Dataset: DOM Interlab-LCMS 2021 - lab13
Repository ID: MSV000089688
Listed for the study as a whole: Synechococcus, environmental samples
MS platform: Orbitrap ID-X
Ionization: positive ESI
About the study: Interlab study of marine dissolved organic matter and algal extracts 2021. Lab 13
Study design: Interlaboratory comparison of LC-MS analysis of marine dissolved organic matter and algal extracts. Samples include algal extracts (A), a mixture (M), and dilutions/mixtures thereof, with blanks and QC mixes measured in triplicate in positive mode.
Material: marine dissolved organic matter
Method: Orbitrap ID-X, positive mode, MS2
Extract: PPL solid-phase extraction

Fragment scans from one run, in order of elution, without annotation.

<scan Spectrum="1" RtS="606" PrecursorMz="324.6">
<mzs>149.3 187.3 191.3 205.3 215.3 233.3 247.4 247.4 265.4 275.4 275.4 293.4 293.5 307.5 307.5 324.6</mzs>
<intensities>588 164 106 115 125 124 174 124 148 131 199 197 157 121 161 1000</intensities>
</scan>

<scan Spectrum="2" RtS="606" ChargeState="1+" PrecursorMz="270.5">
<mzs>58.1 95.2 97.2 115.2 121.2 135.3 139.2 145.2 163.3 167.3 181.3 191.3 195.3 209.3 227.4 231.5 241.4</mzs>
<intensities>120 129 146 27 168 124 455 201 468 355 156 390 121 866 1000 467 172</intensities>
</scan>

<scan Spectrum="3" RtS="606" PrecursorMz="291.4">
<mzs>140.3 163.3 164.3 167.3 168.3 171.3 192.3 209.3 210.3 227.4 228.4 231.4 242.4 291.4 291.5 291.6</mzs>
<intensities>167 138 322 136 188 122 297 181 781 209 1000 173 695 301 136 910</intensities>
</scan>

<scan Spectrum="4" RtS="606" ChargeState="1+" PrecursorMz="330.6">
<mzs>87.1 88.2 95.1 109.2 111.2 123.2 203.3 217.4 221.4 235.4 245.4 263.4 264.4 281.5 295.5 330.6</mzs>
<intensities>191 68 421 99 94 69 109 99 203 79 187 1000 142 154 239 435</intensities>
</scan>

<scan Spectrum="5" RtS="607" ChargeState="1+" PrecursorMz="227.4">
<mzs>55.1 67.1 69.1 83.1 85.0 93.2 95.2 97.2 109.2 120.1 121.2 135.2 139.2 149.2 163.3 164.1 167.3 177.3 191.3 195.3 209.3 227.4</mzs>
<intensities>128 168 34 188 38 259 138 193 140 100 308 52 1000 237 213 33 343 351 182 470 265 306</intensities>
</scan>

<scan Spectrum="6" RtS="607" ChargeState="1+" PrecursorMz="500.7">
<mzs>95.2 107.2 109.2 135.2 173.3 181.3 245.4 247.4 343.5 375.6 403.6 421.6 435.6 435.6 453.6 453.7 454.6 454.7 471.7 471.7 485.7</mzs>
<intensities>744 771 771 765 733 858 761 744 807 737 976 765 813 891 1000 797 821 680 704 516 928</intensities>
</scan>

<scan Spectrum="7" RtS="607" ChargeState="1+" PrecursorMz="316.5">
<mzs>111.2 111.2 147.2 171.3 185.3 189.3 203.3 213.3 221.4 231.4 239.4 249.4 250.4 267.4 268.4 284.4</mzs>
<intensities>78 78 62 86 135 58 117 97 335 290 99 705 50 1000 112 63</intensities>
</scan>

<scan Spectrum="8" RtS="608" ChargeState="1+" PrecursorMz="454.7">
<mzs>285.4 309.5 327.5 341.5 345.5 359.5 373.5 377.5 377.6 387.6 391.6 405.6 405.6 419.6 419.6 419.7 436.7 437.6 437.7 438.7 454.7 454.7</mzs>
<intensities>323 258 312 353 396 471 286 360 408 664 259 479 1000 281 731 204 291 309 823 176 206 498</intensities>
</scan>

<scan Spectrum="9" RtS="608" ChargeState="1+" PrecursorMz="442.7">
<mzs>315.4 315.5 333.5 343.5 347.5 347.5 361.5 361.5 365.5 375.6 393.5 393.6 407.6 407.6 425.6 425.6 442.7</mzs>
<intensities>311 565 428 342 314 615 302 420 349 768 597 1000 305 719 370 476 175</intensities>
</scan>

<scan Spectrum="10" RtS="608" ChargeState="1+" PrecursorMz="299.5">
<mzs>83.2 111.2 111.2 119.2 139.2 147.2 161.3 171.3 185.3 189.3 203.3 221.4 231.4 249.4 267.4 299.5</mzs>
<intensities>196 224 356 186 166 163 158 170 194 215 337 578 359 1000 570 234</intensities>
</scan>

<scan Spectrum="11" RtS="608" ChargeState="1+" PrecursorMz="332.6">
<mzs>70.1 88.2 95.1 102.2 149.2 205.3 213.3 255.4 265.4 270.5 271.6 273.4 301.4 314.6 315.5 332.6</mzs>
<intensities>26 81 26 48 10 13 10 17 11 451 57 19 18 31 20 1000</intensities>
</scan>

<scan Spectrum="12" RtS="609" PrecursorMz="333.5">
<mzs>88.2 95.1 115.2 171.3 213.3 227.4 241.4 255.4 270.5 271.6 273.4 301.4 315.5 333.5 333.5 333.6</mzs>
<intensities>65 50 46 52 47 44 45 64 66 441 80 93 49 166 96 1000</intensities>
</scan>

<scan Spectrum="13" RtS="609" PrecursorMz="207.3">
<mzs>57.0 81.2 85.0 85.1 89.1 91.1 93.2 103.1 105.2 109.2 119.2 121.1 123.2 126.1 133.2 144.1 147.2 147.3 161.3 167.2 175.3 179.3 189.3 207.3</mzs>
<intensities>23 53 1000 21 69 81 82 234 80 105 120 70 115 251 108 193 51 113 82 54 57 73 53 290</intensities>
</scan>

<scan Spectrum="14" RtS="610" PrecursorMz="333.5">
<mzs>95.1 171.3 199.3 213.3 241.4 255.4 259.4 271.6 273.4 299.5 301.4 315.5 317.5 333.5 333.5 333.6</mzs>
<intensities>82 64 76 78 77 106 68 300 93 70 168 67 94 240 116 1000</intensities>
</scan>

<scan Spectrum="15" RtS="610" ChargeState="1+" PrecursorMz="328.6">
<mzs>69.1 81.2 95.2 98.2 98.2 99.2 123.2 135.3 140.2 141.2 158.3 159.3 176.3 199.3 310.5 328.6</mzs>
<intensities>31 54 54 31 27 46 50 30 305 47 1000 52 514 24 121 477</intensities>
</scan>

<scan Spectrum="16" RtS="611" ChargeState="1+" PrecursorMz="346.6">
<mzs>95.2 125.2 149.2 201.3 205.3 219.4 229.3 247.4 248.4 265.4 266.4 279.4 280.4 297.5 311.5 329.5</mzs>
<intensities>40 68 338 66 50 134 110 849 128 324 47 1000 166 54 78 42</intensities>
</scan>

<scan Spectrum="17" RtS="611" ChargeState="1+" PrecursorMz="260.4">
<mzs>74.1 81.2 107.2 119.2 123.2 133.2 146.8 147.3 151.3 165.3 175.3 193.3 197.3 211.3 225.4 229.4 243.4</mzs>
<intensities>52 48 43 47 59 71 10 269 107 421 194 1000 131 108 650 90 111</intensities>
</scan>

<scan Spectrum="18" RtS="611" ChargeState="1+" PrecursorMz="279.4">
<mzs>95.2 125.2 145.2 149.2 149.2 159.3 163.2 173.5 201.2 201.3 205.3 219.3 219.4 220.3 229.3 247.4 265.4 279.4 279.4 279.5</mzs>
<intensities>94 80 65 37 640 70 71 67 151 137 91 368 167 35 122 673 142 1000 360 65</intensities>
</scan>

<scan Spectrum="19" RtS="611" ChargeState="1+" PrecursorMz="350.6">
<mzs>123.2 231.3 231.4 241.4 255.4 259.4 273.4 287.4 291.4 301.4 315.5 319.5 333.5 333.5 350.6 350.6</mzs>
<intensities>92 98 124 93 95 155 213 101 124 162 134 160 199 103 1000 99</intensities>
</scan>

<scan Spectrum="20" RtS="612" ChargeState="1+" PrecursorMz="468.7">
<mzs>173.5 341.5 341.5 359.5 359.5 373.5 373.6 377.5 391.6 401.6 401.6 415.6 419.6 419.6 433.6 433.7 437.7 451.6 451.7 468.7</mzs>
<intensities>443 296 359 372 292 330 342 318 496 431 630 332 1000 747 384 863 156 695 569 225</intensities>
</scan>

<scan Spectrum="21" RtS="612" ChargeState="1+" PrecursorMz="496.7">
<mzs>135.2 173.5 343.5 371.5 389.5 389.6 399.6 403.6 403.6 407.6 417.6 421.6 431.6 431.6 445.7 449.6 449.7 450.6 450.7 457.7 463.7 463.7 463.7 464.7 464.7 481.7 481.7 482.7</mzs>
<intensities>267 510 258 330 408 318 294 401 384 313 379 324 449 482 204 1000 599 300 170 174 490 812 288 207 204 392 529 232</intensities>
</scan>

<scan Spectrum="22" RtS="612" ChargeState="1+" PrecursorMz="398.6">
<mzs>95.2 229.3 243.4 261.4 285.4 289.4 303.5 317.5 321.5 331.5 335.5 349.5 349.5 363.5 363.6 381.6 398.7</mzs>
<intensities>299 323 357 317 302 442 511 349 589 473 407 366 1000 527 310 551 738</intensities>
</scan>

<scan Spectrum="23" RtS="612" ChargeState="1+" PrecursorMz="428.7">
<mzs>173.5 259.4 273.4 301.4 315.5 319.5 333.5 347.5 351.5 351.5 361.5 379.6 387.6 393.6 411.6 411.6</mzs>
<intensities>335 267 300 588 302 523 519 541 260 306 741 1000 296 677 260 527</intensities>
</scan>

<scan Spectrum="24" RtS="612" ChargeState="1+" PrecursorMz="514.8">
<mzs>95.1 173.5 173.5 179.3 309.5 387.6 401.6 415.6 419.6 429.6 429.7 433.6 437.6 447.6 448.6 465.6 465.7 466.6 466.7 479.7 479.7 480.7 480.7 497.7 497.7 514.7</mzs>
<intensities>390 326 539 353 329 520 326 435 542 354 293 603 514 866 474 1000 629 376 265 302 750 241 463 333 392 446</intensities>
</scan>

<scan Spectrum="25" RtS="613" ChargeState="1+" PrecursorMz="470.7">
<mzs>123.2 167.2 173.5 317.5 345.5 363.5 373.5 377.5 391.5 391.6 395.6 405.6 405.6 423.6 423.6 424.6 437.7 455.7</mzs>
<intensities>379 375 633 395 423 386 421 401 417 456 375 391 790 831 1000 460 401 441</intensities>
</scan>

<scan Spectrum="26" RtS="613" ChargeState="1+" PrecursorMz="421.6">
<mzs>173.5 283.4 313.5 329.5 343.5 345.5 361.5 371.6 373.5 387.6 387.6 389.5 403.6 405.6 421.6 421.6</mzs>
<intensities>248 233 195 203 290 218 203 197 305 307 219 412 194 417 1000 667</intensities>
</scan>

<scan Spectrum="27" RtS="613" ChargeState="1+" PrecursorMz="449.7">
<mzs>289.6 339.5 355.5 371.6 373.5 383.5 383.6 399.6 401.6 401.6 415.6 415.6 417.6 431.6 431.7 433.6 433.7 449.6 449.7 449.7 449.8</mzs>
<intensities>274 210 174 219 185 194 183 237 263 198 246 319 221 240 164 470 435 675 1000 426 553</intensities>
</scan>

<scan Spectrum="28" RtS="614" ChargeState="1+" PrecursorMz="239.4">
<mzs>55.1 67.1 71.1 79.1 81.2 93.2 95.2 109.2 119.2 121.2 123.2 161.3 179.3 197.3 207.3 211.4 239.4</mzs>
<intensities>21 86 76 94 140 99 138 204 113 77 121 146 140 108 227 221 1000</intensities>
</scan>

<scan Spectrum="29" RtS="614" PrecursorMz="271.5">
<mzs>57.1 81.2 88.2 95.2 109.2 115.2 133.2 147.3 161.3 175.3 207.3 211.4 230.4 230.5 235.4 239.4 271.6</mzs>
<intensities>81 63 151 82 125 19 67 58 96 69 89 111 101 99 138 677 1000</intensities>
</scan>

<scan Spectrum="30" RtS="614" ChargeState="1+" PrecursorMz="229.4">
<mzs>55.1 67.1 81.2 91.1 97.2 105.2 107.2 119.2 121.2 123.2 133.2 147.3 157.3 165.3 175.3 193.3 229.4</mzs>
<intensities>59 119 385 167 95 206 85 220 161 245 88 1000 230 439 270 109 951</intensities>
</scan>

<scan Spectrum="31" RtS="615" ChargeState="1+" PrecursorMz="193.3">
<mzs>55.1 67.1 79.1 81.2 91.1 97.2 105.2 108.1 109.2 119.2 121.0 129.2 133.2 146.8 147.3 149.2 157.3 165.3 175.3 193.3</mzs>
<intensities>71 250 218 274 322 161 262 35 165 322 13 178 286 18 740 212 498 178 889 1000</intensities>
</scan>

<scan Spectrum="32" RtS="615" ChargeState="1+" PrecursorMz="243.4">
<mzs>55.1 67.1 81.2 91.1 97.2 105.2 107.2 119.2 121.2 123.2 133.2 147.3 157.3 165.3 175.3 193.3 229.4</mzs>
<intensities>24 72 221 95 69 144 55 136 97 155 68 713 172 325 247 163 1000</intensities>
</scan>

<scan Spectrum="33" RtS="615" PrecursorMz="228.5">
<mzs>55.1 57.1 67.1 81.2 91.1 97.2 105.2 119.2 120.1 121.2 123.2 147.3 157.3 165.3 175.3 193.3 211.3 228.5</mzs>
<intensities>57 107 117 385 146 100 206 226 13 150 237 1000 233 472 289 120 276 721</intensities>
</scan>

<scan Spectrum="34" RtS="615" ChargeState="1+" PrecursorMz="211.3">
<mzs>55.1 67.1 79.1 81.2 89.0 91.1 93.2 95.2 97.2 105.2 109.2 115.1 119.2 121.2 123.2 129.1 146.9 147.3 157.3 165.3 175.3</mzs>
<intensities>162 326 203 742 25 357 159 161 175 424 165 58 418 254 268 38 23 1000 312 271 238</intensities>
</scan>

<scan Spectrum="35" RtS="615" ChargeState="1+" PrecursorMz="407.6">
<mzs>173.5 269.4 297.4 315.5 329.5 331.5 345.5 357.5 359.5 373.5 373.6 375.6 391.6 391.6 407.6 407.6</mzs>
<intensities>227 197 213 218 252 226 218 271 329 200 272 252 445 265 414 1000</intensities>
</scan>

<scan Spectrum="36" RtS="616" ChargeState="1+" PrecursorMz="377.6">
<mzs>123.2 123.2 127.2 140.2 151.2 155.2 173.5 183.3 187.3 215.3 285.4 299.5 301.4 327.5 345.5 359.5 377.5 377.6</mzs>
<intensities>206 274 334 178 924 293 245 371 564 315 355 1000 249 654 668 259 364 729</intensities>
</scan>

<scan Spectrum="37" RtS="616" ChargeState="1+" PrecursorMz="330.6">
<mzs>81.2 95.2 121.2 123.2 133.2 139.2 151.2 153.2 199.3 217.4 235.4 245.4 263.4 281.5 299.5 313.5</mzs>
<intensities>204 367 178 340 159 186 274 156 351 492 1000 344 939 884 260 242</intensities>
</scan>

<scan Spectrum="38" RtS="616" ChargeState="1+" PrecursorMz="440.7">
<mzs>173.5 243.4 271.4 285.4 313.5 327.5 331.5 345.5 349.5 359.5 363.5 373.5 391.6 405.6 405.6 423.6 423.7</mzs>
<intensities>238 251 298 344 381 233 465 542 261 364 401 552 1000 624 243 751 188</intensities>
</scan>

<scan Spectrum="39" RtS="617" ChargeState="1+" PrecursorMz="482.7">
<mzs>173.5 327.5 341.5 355.5 373.5 387.6 387.6 391.6 401.6 405.6 415.6 415.6 419.6 429.7 433.6 433.7 444.7 446.7 447.6 447.7 448.7 451.6 465.7 465.7 466.7 482.7 482.8</mzs>
<intensities>309 229 281 265 405 316 293 268 261 405 396 434 265 246 928 432 160 195 705 589 159 224 631 521 166 1000 168</intensities>
</scan>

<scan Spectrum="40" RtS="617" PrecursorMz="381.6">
<mzs>229.3 259.4 271.4 287.4 289.4 303.5 305.4 305.5 315.5 319.5 333.5 347.5 349.5 365.5 365.6 381.6</mzs>
<intensities>249 221 263 373 223 242 231 312 228 214 323 909 277 246 1000 357</intensities>
</scan>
